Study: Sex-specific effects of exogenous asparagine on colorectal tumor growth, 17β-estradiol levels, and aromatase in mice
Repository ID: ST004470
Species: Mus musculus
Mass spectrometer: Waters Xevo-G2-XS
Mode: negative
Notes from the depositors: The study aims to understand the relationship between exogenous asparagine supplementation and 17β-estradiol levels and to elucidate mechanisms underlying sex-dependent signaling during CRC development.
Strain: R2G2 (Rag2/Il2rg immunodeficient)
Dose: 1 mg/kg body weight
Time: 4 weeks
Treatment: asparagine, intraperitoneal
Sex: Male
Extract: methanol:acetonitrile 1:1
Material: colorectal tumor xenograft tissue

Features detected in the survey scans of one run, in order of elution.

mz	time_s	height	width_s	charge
241.214	103	1.8e3	5	-
993.631	103	1.6e3	6	-
389.267	103	1.4e3	10	-
675.516	103	1.2e3	3	-
933.569	103	1.1e3	6	-
253.215	104	4.4e3	17	-
894.605	104	3.9e3	3	-
285.207	104	3.6e3	3	-
284.267	104	3.3e3	6	-
964.600	104	2.8e3	14	-
715.489	104	2.7e3	21	-
891.595	104	2.6e3	3	-
896.601	104	2.6e3	8	-
727.526	104	1.9e3	7	-
708.642	104	1.7e3	3	-
768.524	104	1.7e3	5	-
1048.642	104	1.7e3	8	-
924.612	104	1.6e3	6	1
456.154	104	1.6e3	5	-
967.624	104	1.4e3	9	-
538.514	104	1.4e3	6	-
401.153	104	1.3e3	4	-
955.586	104	1.3e3	4	-
725.491	104	4.4e3	11	-
427.321	104	1.6e3	8	-
965.780	104	1.2e3	3	-
809.525	104	1.2e3	2	-
759.515	104	6.3e3	22	-
285.203	104	3.5e3	12	-
934.575	104	1.9e3	6	-
861.550	104	1.7e3	2	-
914.584	104	1.6e3	2	-
276.052	104	1.5e3	15	-
709.608	104	1.4e3	6	-
127.038	104	1.4e3	5	-
710.970	104	1.2e3	9	-
750.678	104	1.2e3	2	-
174.058	105	8.4e3	16	-
867.594	105	3.9e3	2	-
830.600	105	3.1e3	11	1
806.595	105	2.7e3	8	-
157.085	105	2.5e3	15	-
932.562	105	1.5e3	7	-
780.579	105	3.5e3	9	-
675.507	105	1.4e3	5	-
229.068	105	1.1e3	6	-
836.577	105	1.1e4	19	-
863.593	105	2.0e3	11	-
666.606	105	1.2e3	4	-
881.599	106	2.8e3	3	-
936.569	106	2.4e3	2	-
965.771	106	1.2e3	8	-
876.573	106	9.7e3	18	-
834.561	106	6.1e3	13	1
865.577	106	3.0e3	4	-
793.549	106	3.0e3	7	-
998.621	106	1.4e3	18	-
907.621	106	1.3e3	2	-
816.544	106	3.9e3	4	-
968.583	106	2.3e3	7	1
956.615	106	1.8e3	5	1
937.556	106	1.7e3	4	-
954.591	106	1.6e3	7	-
914.691	106	1.3e3	9	-
874.687	106	1.1e3	3	-
170.995	106	1.1e3	8	-
1000.614	106	1.1e3	3	-
190.016	107	5.3e3	10	-
972.608	107	3.2e3	8	1
896.593	107	3.0e3	6	-
970.592	107	3.0e3	11	-
938.564	107	2.0e3	4	1
965.603	107	1.9e3	12	-
599.498	107	1.7e3	13	1
930.585	107	1.6e3	17	-
935.583	107	1.3e3	8	-
917.595	107	1.1e3	3	-
769.501	107	2.3e3	3	-
807.515	107	2.0e3	17	-
934.566	107	1.8e3	4	-
996.609	107	1.8e3	24	-
902.605	107	1.6e3	3	-
994.587	107	1.5e3	3	-
915.586	107	1.2e3	5	-
854.723	107	1.2e3	3	-
999.623	107	1.1e3	5	-
284.264	107	2.2e3	3	-
895.588	107	2.0e3	3	-
1019.601	107	1.9e3	11	1
998.601	107	1.3e3	4	-
827.680	107	1.2e3	5	-
940.602	108	2.5e3	14	1
974.603	108	2.2e3	6	-
914.568	108	2.0e3	5	-
837.580	108	4.7e3	18	-
583.513	108	1.6e3	13	-
781.588	108	1.6e3	7	-
997.611	108	1.3e3	19	-
161.007	108	1.2e3	10	-
838.591	108	1.0e4	20	1
